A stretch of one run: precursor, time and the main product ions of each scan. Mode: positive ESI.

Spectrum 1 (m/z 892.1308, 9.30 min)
117.093/24
158.964/33
175.135/21
215.146/19
216.924/33
226.951/51
233.170/14
254.945/14
300.730/13
302.225/12
331.228/17
349.142/12
352.802/17
360.250/13
362.928/19
389.250/12
420.870/14
505.324/18
556.756/14
795.536/16
883.667/12
887.075/14
887.597/32
888.106/100
888.594/57
889.102/23
889.619/21
889.668/27

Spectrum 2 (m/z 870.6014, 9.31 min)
87.044/47
90.977/16
158.963/39
226.953/53
285.164/9
352.803/11
362.918/10
392.898/12
430.915/27
475.289/9
559.518/10
566.879/17
792.525/10
820.557/25
821.047/23
826.569/20
827.070/10
827.578/8
849.569/67
850.074/100
850.578/54
850.740/8
851.078/20
866.547/9
867.096/12
867.554/17
868.568/9
868.607/11

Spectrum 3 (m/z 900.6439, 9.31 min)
99.081/15
158.964/28
226.951/38
271.153/14
294.929/14
313.193/15
430.913/31
447.308/13
505.327/13
563.388/19
587.552/18
621.420/26
679.468/15
735.457/16
842.945/17
853.582/24
872.574/90
873.073/33
879.127/14
880.276/27
880.602/18
880.958/27
897.619/14
898.944/17
900.654/100

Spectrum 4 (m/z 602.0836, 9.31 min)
81.031/10
90.975/9
97.065/9
117.089/13
158.964/25
175.130/10
184.887/14
215.141/14
226.950/100
247.830/16
265.967/9
294.941/8
302.215/10
351.734/9
362.925/20
389.245/11
409.276/19
430.908/10
438.282/10
445.296/7
496.337/17
503.303/9
598.705/7
598.962/8
599.395/33
599.469/9
599.721/18
600.073/14

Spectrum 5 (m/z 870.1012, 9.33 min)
87.044/36
117.092/12
158.966/13
226.949/60
294.940/11
342.875/10
352.788/10
362.926/20
371.244/17
387.244/9
430.912/33
457.278/10
498.896/9
782.011/9
791.530/9
820.554/19
821.057/11
821.523/11
849.576/100
850.074/90
850.582/50
851.079/13
865.043/9
865.608/20
866.082/15
866.595/25
867.564/24
870.097/91

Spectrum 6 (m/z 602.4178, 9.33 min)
81.031/67
90.977/53
117.080/22
158.963/54
175.131/52
186.123/17
216.925/19
226.912/25
226.950/90
228.950/19
244.171/25
247.831/19
248.165/30
267.184/20
273.188/33
362.925/22
389.249/18
409.763/23
421.804/24
447.292/38
487.322/18
488.776/22
505.339/25
598.126/20
599.392/100
599.435/30
599.737/67
600.042/27

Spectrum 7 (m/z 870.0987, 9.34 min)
87.044/64
101.097/12
184.890/10
226.950/48
229.139/10
306.173/8
362.933/10
429.285/7
430.918/19
566.901/11
631.420/7
699.480/7
777.557/7
792.024/15
820.565/18
827.074/15
841.618/9
843.568/8
849.577/97
850.075/70
850.579/26
851.083/16
866.092/23
866.561/18
867.565/16
867.624/12
867.679/7
870.106/100

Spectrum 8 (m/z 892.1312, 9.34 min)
90.977/14
99.082/24
117.087/15
158.965/27
175.133/28
212.980/14
216.923/13
226.950/56
233.169/14
244.172/25
291.201/14
302.698/12
352.906/16
503.321/14
505.334/12
564.388/13
621.419/20
679.459/26
680.468/15
735.486/13
793.530/13
853.581/24
865.110/13
888.099/100
888.600/53
889.103/37
889.614/16
889.657/27

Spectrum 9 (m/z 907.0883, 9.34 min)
872.575/6
873.076/6
902.623/44
903.128/100
903.629/63
904.129/28
904.631/14

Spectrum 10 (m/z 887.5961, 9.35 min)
117.090/10
158.960/7
175.132/14
203.126/9
215.096/6
215.145/9
216.928/8
226.954/41
232.912/8
273.194/6
282.822/6
302.210/9
329.211/6
360.249/8
389.272/7
447.295/8
488.332/7
621.413/10
661.445/6
679.482/6
735.495/6
814.484/6
828.004/6
864.582/13
884.391/6
884.551/7
885.735/12
887.603/100

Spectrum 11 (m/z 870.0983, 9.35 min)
87.040/33
158.964/15
226.952/73
337.119/13
341.190/9
362.896/12
362.924/15
371.237/9
430.918/24
533.332/14
566.887/26
634.886/11
699.493/13
820.552/24
821.064/23
822.549/12
826.583/10
827.579/22
849.576/96
850.076/57
850.583/46
851.075/15
865.605/13
866.047/11
866.097/10
867.566/12
867.639/11
870.104/100

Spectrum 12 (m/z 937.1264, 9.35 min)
158.966/13
200.954/6
226.952/32
294.936/6
362.932/8
393.299/6
430.926/6
498.903/10
566.901/5
770.829/8
770.872/5
849.507/6
872.321/4
874.086/6
901.597/12
902.104/6
902.483/6
902.625/100
902.708/4
902.885/6
902.993/6
903.126/86
903.629/40
904.135/19
904.648/6
918.970/6
933.682/6
937.117/5

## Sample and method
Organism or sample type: Homo sapiens
MS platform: maXis
Material: feces
Project: Danone fermentation study
